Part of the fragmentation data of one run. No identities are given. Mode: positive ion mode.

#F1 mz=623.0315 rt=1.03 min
low [0-5%]: [125.9950 / 287.9468 / 329.9570 / 353.9554 / 373.9618 / 478.9848]
mid [5-20%]: [289.9428 / 331.9539 / 351.9594 / 413.9766 / 415.9712 / 455.9874 / 457.9810 / 541.0065 / 559.0192]
high [20-50%]: [393.9687 / 475.9936 / 477.9882 / 558.0178]
top [50-100%]: [540.0069 / 623.0314]

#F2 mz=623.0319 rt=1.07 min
low [0-5%]: [287.9484 / 290.9272 / 291.9388 / 353.9547 / 373.9632 / 395.9652 / 559.0179]
mid [5-20%]: [289.9431 / 331.9530 / 351.9592 / 413.9765 / 415.9702 / 457.9815 / 541.0089]
high [20-50%]: [393.9691 / 455.9866 / 475.9925 / 477.9887 / 558.0161]
top [50-100%]: [540.0059 / 623.0318]

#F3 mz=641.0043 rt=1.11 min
mid [5-20%]: [134.0326 / 186.1368 / 204.9770 / 213.0618 / 220.1054 / 221.1248 / 228.0287 / 258.1262 / 320.9962 / 336.0804 / 367.1896 / 458.0753 / 463.0958 / 481.1638 / 519.9946 / 582.0156 / 601.8583 / 602.9365 / 622.0336 / 641.0090]
high [20-50%]: [603.0306]
top [50-100%]: [602.0232]

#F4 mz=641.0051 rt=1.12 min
low [0-5%]: [142.9523 / 215.1388 / 365.1448]
mid [5-20%]: [182.0656 / 302.0882 / 310.9898 / 344.9839 / 390.1038 / 466.1678 / 518.0143 / 582.0115 / 603.0323 / 604.0180 / 641.0043]
top [50-100%]: [602.0274]

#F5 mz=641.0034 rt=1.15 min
mid [5-20%]: [168.0348 / 204.9771 / 213.1174 / 268.0710 / 286.0249 / 302.0320 / 308.8492 / 336.9727 / 358.0170 / 376.9104 / 380.0238 / 416.9937 / 455.9907 / 459.0412 / 469.1694 / 518.0057 / 582.0214 / 601.9698 / 603.0262 / 638.2510 / 640.9971]
top [50-100%]: [602.0248]

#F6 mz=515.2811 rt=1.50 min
mid [5-20%]: [172.0805 / 181.0641 / 186.1365 / 188.1059 / 198.0864 / 199.0720 / 208.1245 / 224.1400 / 230.1192 / 237.1314 / 286.1770 / 311.1675]
high [20-50%]: [116.0752 / 171.0787 / 195.0782 / 196.0627 / 197.1330 / 213.0875 / 216.0972 / 268.1638]
top [50-100%]: [157.1350 / 185.1298]

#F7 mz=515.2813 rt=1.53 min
mid [5-20%]: [129.0667 / 186.0885 / 188.1055 / 195.0796 / 197.0634 / 197.1264 / 198.0889 / 198.1380 / 201.0872 / 217.1020 / 237.1245 / 311.1754 / 314.1346 / 337.1897]
high [20-50%]: [157.1370 / 171.0761 / 213.0903 / 216.0936 / 268.1630]
top [50-100%]: [116.0754 / 185.1292 / 196.0612]

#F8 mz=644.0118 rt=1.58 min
mid [5-20%]: [166.0889 / 188.0148 / 241.0366 / 269.9432 / 308.9948 / 393.0138 / 455.9827 / 477.9934 / 482.0316 / 491.6019 / 518.0022 / 521.9951 / 562.0096 / 563.0391 / 582.0112 / 583.0198 / 599.9430 / 603.0268 / 637.9756 / 638.9711]
top [50-100%]: [602.0237 / 644.0156]

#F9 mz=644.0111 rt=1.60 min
low [0-5%]: [191.9570 / 226.9260 / 246.9279 / 393.9699 / 455.9550 / 479.0158]
mid [5-20%]: [228.9731 / 252.9754 / 259.9212 / 286.0680 / 310.1793 / 389.9957 / 393.1197 / 438.9848 / 520.0150 / 561.9999 / 582.0240 / 603.0266 / 619.9800 / 639.9661]
top [50-100%]: [602.0217 / 644.0064]

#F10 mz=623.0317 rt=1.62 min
low [0-5%]: [290.9275 / 353.9537]
mid [5-20%]: [289.9433 / 331.9527 / 351.9588 / 413.9764 / 415.9700 / 457.9821 / 478.9893 / 541.0084]
high [20-50%]: [393.9694 / 455.9868 / 475.9927 / 477.9879 / 558.0161]
top [50-100%]: [540.0054 / 623.0312]

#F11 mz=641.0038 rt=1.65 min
mid [5-20%]: [123.9997 / 204.9745 / 275.0826 / 412.1237 / 421.1598 / 473.0847 / 483.0200 / 518.0107 / 523.2415 / 540.0008 / 575.1151 / 582.0234 / 602.9681 / 637.9730]
high [20-50%]: [603.0213]
top [50-100%]: [602.0255]

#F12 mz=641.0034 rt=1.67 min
low [0-5%]: [289.9341 / 314.9976 / 383.2550 / 396.2120]
mid [5-20%]: [214.0559 / 249.0821 / 320.0500 / 332.1333 / 352.0454 / 372.9739 / 469.0237 / 482.7694 / 518.0123 / 519.8911 / 540.0042 / 542.0057 / 578.9897 / 583.0544 / 603.0241 / 603.9841 / 641.0078]
top [50-100%]: [602.0199]

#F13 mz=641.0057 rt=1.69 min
low [0-5%]: [383.4743 / 399.2684 / 412.0669 / 439.1722 / 516.1039 / 539.9863 / 572.3955 / 601.9215]
mid [5-20%]: [207.9773 / 290.8851 / 292.9466 / 329.0051 / 455.9864 / 477.0170 / 518.0206 / 540.0350 / 561.9971 / 567.1198 / 582.0223 / 603.0294 / 641.0018]
top [50-100%]: [602.0198]

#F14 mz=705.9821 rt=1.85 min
low [0-5%]: [134.0249 / 249.0939 / 274.9418 / 345.9696 / 452.2253 / 538.0114 / 555.9461 / 645.9675]
mid [5-20%]: [356.9046 / 373.9568 / 383.8613 / 582.0037 / 603.0334 / 644.9553 / 645.0292 / 685.9736]
high [20-50%]: [602.0262 / 705.9830]
top [50-100%]: [644.0093]

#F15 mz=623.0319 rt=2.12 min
low [0-5%]: [269.9380 / 287.9479 / 290.9263 / 291.9387 / 395.9662 / 478.9888 / 559.0181]
mid [5-20%]: [289.9430 / 331.9528 / 351.9597 / 353.9553 / 413.9761 / 415.9727 / 457.9822 / 541.0085]
high [20-50%]: [393.9688 / 455.9867 / 475.9915 / 477.9882 / 558.0167]
top [50-100%]: [540.0059 / 623.0327]

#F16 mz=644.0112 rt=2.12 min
mid [5-20%]: [141.0712 / 150.0953 / 173.1211 / 230.0988 / 246.9199 / 271.9259 / 289.9279 / 304.0484 / 367.2309 / 393.9668 / 448.2201 / 455.9964 / 474.8311 / 477.8299 / 519.9992 / 562.0010 / 567.6356 / 599.9692 / 603.0286 / 603.0698]
top [50-100%]: [602.0299 / 644.0108]

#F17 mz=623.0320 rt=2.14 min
low [0-5%]: [269.9363 / 287.9470 / 291.9377 / 333.9487 / 353.9557 / 478.9845]
mid [5-20%]: [289.9435 / 331.9528 / 351.9599 / 395.9661 / 413.9753 / 415.9716 / 455.9872 / 457.9831 / 541.0086]
high [20-50%]: [393.9698 / 475.9929 / 477.9879 / 558.0159]
top [50-100%]: [540.0056 / 623.0306]

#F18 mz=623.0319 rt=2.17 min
low [0-5%]: [269.9375 / 290.9267 / 291.9385 / 333.9496 / 353.9546 / 395.9655]
mid [5-20%]: [287.9464 / 289.9432 / 331.9535 / 351.9601 / 413.9764 / 415.9721 / 457.9825 / 541.0086]
high [20-50%]: [393.9698 / 455.9869 / 475.9928 / 477.9887 / 558.0169]
top [50-100%]: [540.0061 / 623.0320]

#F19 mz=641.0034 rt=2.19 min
mid [5-20%]: [126.0560 / 216.0885 / 262.1339 / 268.0393 / 328.9371 / 335.9371 / 393.1906 / 416.8531 / 455.9916 / 518.0015 / 519.0883 / 522.0097 / 537.2341 / 540.0199 / 542.0156 / 566.2198 / 582.0385 / 601.9342 / 622.0296 / 641.0010]
high [20-50%]: [603.0268]
top [50-100%]: [602.0232]

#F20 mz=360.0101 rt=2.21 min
mid [5-20%]: [116.0779 / 127.0899 / 129.0690 / 130.0522 / 130.0755 / 132.1048 / 133.1112 / 138.0952 / 143.1202 / 155.1173 / 177.0433 / 184.1220 / 188.0695 / 197.1280 / 218.0913 / 231.1716 / 243.1349 / 341.2247]
high [20-50%]: [200.1431 / 201.1245]
top [50-100%]: [182.1300 / 183.1137]

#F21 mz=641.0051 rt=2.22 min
mid [5-20%]: [189.0586 / 261.1395 / 276.1259 / 282.0314 / 306.0729 / 363.0448 / 410.1067 / 422.0892 / 439.0228 / 504.0130 / 518.0054 / 538.0074 / 539.9938 / 573.2495 / 582.0145 / 599.9731 / 601.8625 / 619.2127 / 637.9330 / 637.9790]
high [20-50%]: [603.0289]
top [50-100%]: [602.0192]

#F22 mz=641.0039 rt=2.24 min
low [0-5%]: [480.0376 / 518.0251]
mid [5-20%]: [347.9702 / 349.1352 / 410.1188 / 455.9867 / 511.0075 / 514.1529 / 529.2737 / 540.0035 / 582.0071 / 596.2003 / 603.0435 / 621.1894 / 630.9974 / 637.9728 / 639.2787 / 640.9980]
top [50-100%]: [602.0233]

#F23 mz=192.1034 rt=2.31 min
low [0-5%]: [106.0705 / 107.0471 / 117.0650 / 118.9695 / 122.0628 / 135.0501 / 139.9779 / 152.0607 / 156.0735 / 166.0750 / 188.9174]
mid [5-20%]: [107.0771 / 108.0843 / 134.0615 / 149.0859 / 181.0759]
high [20-50%]: [150.0945]
top [50-100%]: [192.1031]

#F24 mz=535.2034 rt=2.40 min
low [0-5%]: [380.1370]
mid [5-20%]: [221.1010 / 248.0927 / 353.1454 / 535.2062]
high [20-50%]: [352.1374]
top [50-100%]: [220.0979]

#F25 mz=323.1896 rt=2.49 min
mid [5-20%]: [120.0864 / 138.0720 / 146.0600 / 169.1337 / 177.1021 / 187.1562 / 213.1277 / 220.1103 / 221.0931 / 248.1197 / 267.1327 / 287.0980 / 289.1036]
high [20-50%]: [110.0751 / 116.0768 / 166.0611 / 209.1423 / 219.1241 / 238.1345 / 247.1188 / 265.1243]
top [50-100%]: [237.1348]

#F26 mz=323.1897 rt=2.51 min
mid [5-20%]: [98.0656 / 110.0601 / 137.1000 / 138.0729 / 164.1237 / 165.1275 / 177.1051 / 191.1254 / 209.1022 / 209.1431 / 220.1092 / 248.1185 / 273.1702 / 318.1987]
high [20-50%]: [110.0766 / 116.0749 / 166.0610 / 219.1266 / 238.1395 / 247.1219 / 265.1290]
top [50-100%]: [237.1350]

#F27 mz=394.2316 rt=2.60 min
mid [5-20%]: [102.0572 / 120.0651 / 121.0829 / 130.0774 / 156.1069 / 165.0567 / 166.0913 / 182.1296 / 193.0987 / 201.1300 / 202.1302 / 211.1460 / 280.1364]
high [20-50%]: [120.0828 / 182.0801 / 183.1130 / 183.1517 / 192.1019 / 237.1222]
top [50-100%]: [136.0801 / 185.1650 / 279.1335]

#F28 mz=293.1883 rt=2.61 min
mid [5-20%]: [105.0724 / 110.0758 / 120.0856 / 123.1174 / 128.1042 / 136.0818 / 139.0837 / 156.0794 / 182.0583 / 195.1115 / 203.1166 / 218.1317 / 228.1210 / 231.1117 / 249.1252 / 253.0853 / 257.1602 / 284.1828 / 291.1561]
high [20-50%]: [102.0967 / 145.0535]
top [50-100%]: [202.1100]

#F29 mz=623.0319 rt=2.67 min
low [0-5%]: [287.9477 / 329.9564 / 333.9497 / 353.9559 / 373.9629]
mid [5-20%]: [289.9431 / 331.9523 / 351.9594 / 413.9754 / 415.9713 / 455.9871 / 457.9823 / 541.0103]
high [20-50%]: [393.9710 / 475.9935 / 477.9879 / 558.0162]
top [50-100%]: [540.0054 / 623.0316]

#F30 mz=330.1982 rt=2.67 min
mid [5-20%]: [138.0674 / 164.1213 / 171.1526 / 211.1452 / 220.1077 / 223.1585 / 229.1552 / 238.1391 / 243.1697 / 251.1514 / 284.0887]
high [20-50%]: [116.0755 / 166.0650 / 213.1250 / 213.1597 / 217.1585 / 233.1422 / 261.1343 / 279.1454]
top [50-100%]: [185.1672 / 215.1385 / 237.1340]

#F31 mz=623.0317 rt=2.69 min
low [0-5%]: [269.9369 / 291.9382 / 333.9487 / 353.9554 / 391.9741 / 395.9649 / 478.9881 / 559.0188]
mid [5-20%]: [289.9425 / 331.9521 / 351.9587 / 413.9760 / 415.9717 / 457.9827 / 541.0090]
high [20-50%]: [393.9701 / 455.9865 / 475.9929 / 477.9885 / 558.0168]
top [50-100%]: [540.0049 / 623.0315]

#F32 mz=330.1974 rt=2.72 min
mid [5-20%]: [138.0696 / 171.1521 / 173.1315 / 183.1515 / 185.1671 / 199.1436 / 209.1416 / 223.1568 / 238.1416 / 243.1702 / 251.1514 / 262.1411 / 280.1507]
high [20-50%]: [110.0764 / 116.0740 / 166.0631 / 213.1248 / 220.1101 / 233.1394 / 279.1455]
top [50-100%]: [237.1350 / 261.1354]

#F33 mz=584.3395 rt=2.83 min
mid [5-20%]: [101.0759 / 173.1318 / 199.1092 / 201.1189 / 211.1197 / 212.1031 / 213.1237 / 215.1428 / 258.1320 / 270.1455 / 325.1893 / 354.1854 / 451.2612 / 469.2799 / 558.0219]
high [20-50%]: [146.0961 / 239.1141 / 352.1977 / 353.1846 / 370.2048]
top [50-100%]: [240.0996 / 257.1240]

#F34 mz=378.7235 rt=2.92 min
low [0-5%]: [195.1143 / 294.1787]
mid [5-20%]: [110.0741 / 116.0747 / 138.0709 / 166.0644 / 214.1305 / 220.1088 / 233.1397 / 238.1359 / 251.1506 / 262.1383 / 351.2235 / 377.1983]
high [20-50%]: [213.1238 / 237.1340 / 261.1335 / 279.1465]
top [50-100%]: [350.2161 / 376.1962]

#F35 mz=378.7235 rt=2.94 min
low [0-5%]: [138.0701 / 209.1389 / 280.1472]
mid [5-20%]: [116.0747 / 166.0636 / 214.1296 / 220.1095 / 223.1547 / 233.1419 / 238.1372 / 251.1502 / 294.1812 / 334.1866 / 351.2185 / 377.1992]
high [20-50%]: [110.0755 / 213.1241 / 261.1342 / 279.1445]
top [50-100%]: [237.1348 / 350.2185 / 376.1976]

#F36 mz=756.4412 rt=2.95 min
low [0-5%]: [195.1234 / 292.1644 / 351.2236 / 699.1363]
mid [5-20%]: [126.0564 / 166.0643 / 211.1476 / 214.1278 / 215.1458 / 223.1606 / 237.1333 / 311.1811 / 350.2158 / 376.1959 / 408.2307 / 756.4349]
high [20-50%]: [213.1264 / 310.1740]
top [50-100%]: [407.2269]

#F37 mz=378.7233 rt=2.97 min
mid [5-20%]: [120.0863 / 167.1172 / 187.1046 / 195.1134 / 205.0643 / 220.0598 / 223.1527 / 233.1653 / 251.1432 / 294.1824 / 310.1715 / 351.2189 / 377.1925]
high [20-50%]: [110.0749 / 116.0746 / 166.0650 / 213.1214 / 261.1328 / 279.1468]
top [50-100%]: [237.1339 / 350.2168 / 376.1967]

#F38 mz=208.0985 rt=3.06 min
low [0-5%]: [125.0506 / 134.0695 / 135.0437 / 147.0829]
mid [5-20%]: [103.0600 / 106.0800 / 107.0526 / 107.0902 / 115.0521 / 127.0330 / 133.1044 / 141.0468 / 150.0875 / 151.0873 / 163.0479]
high [20-50%]: [130.0671]
top [50-100%]: [105.0747 / 148.0782]

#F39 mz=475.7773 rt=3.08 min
low [0-5%]: [157.0760 / 197.1320 / 255.1540 / 262.1273 / 272.1055 / 294.1824 / 334.1845 / 363.2362]
mid [5-20%]: [98.0663 / 110.0749 / 116.0743 / 120.0849 / 126.0587 / 188.0719 / 195.1133 / 214.1259 / 233.1656 / 311.1748 / 391.2308 / 431.2387]
high [20-50%]: [310.1767]
top [50-100%]: [213.1242]

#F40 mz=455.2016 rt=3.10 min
low [0-5%]: [250.1066 / 291.1714]
mid [5-20%]: [120.0850 / 133.0871 / 179.0904 / 200.1412 / 278.1017 / 297.1176]
top [50-100%]: [132.0843 / 178.0878 / 296.1125]

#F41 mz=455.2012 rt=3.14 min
mid [5-20%]: [100.0845 / 116.0723 / 153.1355 / 155.1216 / 179.0901 / 185.1017 / 201.1236 / 201.1435 / 229.1260 / 229.1645 / 234.1274 / 245.1551 / 278.1037 / 297.1262 / 355.1402]
high [20-50%]: [146.0844 / 183.1146 / 228.1351]
top [50-100%]: [132.0841 / 178.0878 / 200.1404 / 296.1146]

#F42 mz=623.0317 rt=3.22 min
low [0-5%]: [353.9550 / 373.9595 / 478.9895 / 559.0186]
mid [5-20%]: [289.9430 / 331.9528 / 351.9595 / 393.9695 / 413.9747 / 415.9709 / 455.9852 / 457.9810 / 541.0083]
high [20-50%]: [475.9910 / 477.9884 / 558.0157]
top [50-100%]: [540.0044 / 623.0317]

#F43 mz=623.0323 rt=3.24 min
low [0-5%]: [269.9374 / 287.9475 / 290.9275 / 329.9588 / 333.9494 / 373.9653 / 395.9645]
mid [5-20%]: [289.9432 / 331.9546 / 351.9592 / 353.9539 / 413.9768 / 415.9724 / 457.9817 / 541.0074]
high [20-50%]: [393.9693 / 455.9872 / 475.9927 / 477.9892 / 558.0173]
top [50-100%]: [540.0061 / 623.0326]

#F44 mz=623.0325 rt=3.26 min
low [0-5%]: [204.9738 / 287.9469 / 291.9381 / 333.9478 / 353.9554 / 373.9637]
mid [5-20%]: [289.9428 / 331.9532 / 351.9598 / 393.9695 / 413.9777 / 415.9720 / 455.9855 / 457.9834 / 478.9863 / 541.0073]
high [20-50%]: [475.9922 / 477.9889 / 558.0161]
top [50-100%]: [540.0053 / 623.0314]

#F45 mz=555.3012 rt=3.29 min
mid [5-20%]: [130.0529 / 136.0804 / 149.0647 / 165.0567 / 167.0780 / 195.0819 / 213.0873 / 213.1219 / 240.0966 / 264.1675 / 275.1335 / 282.1783 / 537.2859 / 555.2949]
high [20-50%]: [151.0805 / 169.0868 / 241.0858 / 245.1535 / 263.1637]
top [50-100%]: [257.1242 / 258.1103 / 281.1751]

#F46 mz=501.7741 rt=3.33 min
low [0-5%]: [181.0986 / 251.1492 / 296.1582]
mid [5-20%]: [110.0758 / 116.0755 / 126.0580 / 153.1053 / 167.1231 / 172.1166 / 195.1138 / 199.1099 / 214.1270 / 223.1533 / 311.1789 / 426.2150 / 451.2445 / 479.2386 / 495.2706]
high [20-50%]: [171.1154 / 382.1876]
top [50-100%]: [213.1243 / 310.1762]

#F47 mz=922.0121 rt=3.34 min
low [0-5%]: [137.0711 / 203.1402 / 212.0160 / 215.0885 / 237.0992 / 289.1705 / 295.1064 / 299.1841 / 302.0229 / 365.1444 / 444.1780 / 453.0915 / 488.1715 / 489.1724 / 640.2432 / 677.9818 / 769.4045 / 813.8252]
mid [5-20%]: [263.1624 / 281.1764 / 282.1765]
top [50-100%]: [922.0115]

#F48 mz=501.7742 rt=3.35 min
mid [5-20%]: [110.0751 / 116.0766 / 126.0595 / 183.1504 / 195.1142 / 199.1075 / 214.1266 / 223.1518 / 251.1504 / 311.1786 / 342.1816 / 359.2074 / 426.2099 / 451.2401 / 467.2763 / 479.2404 / 480.2426 / 495.2675]
high [20-50%]: [171.1146 / 382.1867]
top [50-100%]: [213.1255 / 310.1749]

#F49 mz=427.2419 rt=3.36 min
mid [5-20%]: [109.0708 / 123.0842 / 127.1157 / 133.0689 / 153.0581 / 175.0771 / 177.0931 / 185.0980 / 189.0959 / 193.0871 / 199.1527 / 227.1418 / 264.1653]
high [20-50%]: [147.0797 / 149.0634 / 165.0571 / 281.1751]
top [50-100%]: [130.0525 / 151.0783 / 169.0882 / 245.1533 / 263.1649]

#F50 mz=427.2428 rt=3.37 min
mid [5-20%]: [113.1000 / 127.1156 / 137.0622 / 153.0582 / 161.0621 / 185.1342 / 199.1473 / 282.1771]
high [20-50%]: [123.0844 / 133.0674 / 165.0569 / 175.0799 / 217.1588 / 227.1451 / 245.1549 / 281.1740]
top [50-100%]: [130.0537 / 147.0789 / 149.0638 / 151.0780 / 169.0875 / 263.1641]

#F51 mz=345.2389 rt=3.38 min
low [0-5%]: [115.1068 / 179.0715 / 234.1699 / 343.2129]
mid [5-20%]: [173.1293 / 175.1208 / 185.1032 / 233.1634 / 261.1607 / 288.2001]
high [20-50%]: [120.0856]
top [50-100%]: [114.1322]

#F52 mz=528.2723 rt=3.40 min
low [0-5%]: [228.0799 / 229.0898 / 528.2775]
mid [5-20%]: [127.0356 / 173.1288 / 187.0945 / 485.2866]
high [20-50%]: [186.1070 / 213.1241 / 484.2832]
top [50-100%]: [184.0916 / 185.0992]

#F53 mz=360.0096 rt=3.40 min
mid [5-20%]: [95.0932 / 102.0965 / 131.0503 / 132.1014 / 145.0542 / 150.9988 / 159.0799 / 185.0960 / 200.1795 / 202.1065 / 216.0733 / 216.1221 / 227.1813 / 228.1212 / 228.1815 / 244.1298 / 245.1852 / 246.1963 / 278.1266 / 344.1795]
high [20-50%]: [187.1441]
top [50-100%]: [199.1827]

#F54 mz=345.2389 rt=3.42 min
low [0-5%]: [146.1229 / 186.1108]
mid [5-20%]: [114.1012 / 115.1358 / 120.0855 / 173.1327 / 185.1021 / 261.1573 / 271.1742 / 288.2066]
high [20-50%]: [175.1221 / 233.1642]
top [50-100%]: [114.1317]

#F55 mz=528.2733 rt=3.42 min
low [0-5%]: [187.0924 / 211.1484 / 283.1905 / 486.2766]
mid [5-20%]: [126.0280 / 127.0372 / 128.0392 / 173.1311 / 201.1225 / 214.1273 / 485.2890]
high [20-50%]: [184.0925 / 186.1069 / 213.1248 / 484.2855]
top [50-100%]: [185.0992]

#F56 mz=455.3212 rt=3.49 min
low [0-5%]: [183.1525]
mid [5-20%]: [116.0759 / 200.1875 / 228.1814]
high [20-50%]: [227.1780 / 229.1571]
top [50-100%]: [199.1819]

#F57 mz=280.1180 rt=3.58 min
low [0-5%]: [235.1168]
mid [5-20%]: [166.0527 / 179.0558 / 193.0715]
high [20-50%]: [234.1107]
top [50-100%]: [178.0514 / 192.0667]

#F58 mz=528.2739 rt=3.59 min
low [0-5%]: [109.1073 / 165.0591 / 298.2120]
mid [5-20%]: [95.0549 / 145.0494 / 179.0695 / 179.1438 / 184.0927 / 185.1300 / 187.0922 / 193.0837 / 227.1446 / 230.1063 / 263.1638 / 466.2833 / 486.2783]
high [20-50%]: [186.1053 / 407.1982 / 485.2894]
top [50-100%]: [127.0358 / 185.1003 / 484.2838]

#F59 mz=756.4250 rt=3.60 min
low [0-5%]: [242.1512]
mid [5-20%]: [199.1086 / 271.1472 / 356.1993 / 441.2513 / 653.3604]
high [20-50%]: [440.2497]
top [50-100%]: [270.1447 / 355.1964]

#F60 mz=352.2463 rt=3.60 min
mid [5-20%]: [114.1036 / 115.0362 / 115.1393 / 120.0844 / 130.0748 / 132.0862 / 175.1229 / 193.1044 / 229.0974 / 234.1693 / 261.1603 / 269.1638 / 275.1719 / 285.1939 / 302.2164 / 308.1406 / 326.1597]
high [20-50%]: [185.1023 / 192.1017]
top [50-100%]: [100.1171 / 114.1316 / 233.1660]

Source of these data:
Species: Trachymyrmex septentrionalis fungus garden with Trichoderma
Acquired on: impact
Treatment: Trichoderma sp. JKS1879
Extract: dichloromethane-methanol 2:1
Material: fungus garden
Title: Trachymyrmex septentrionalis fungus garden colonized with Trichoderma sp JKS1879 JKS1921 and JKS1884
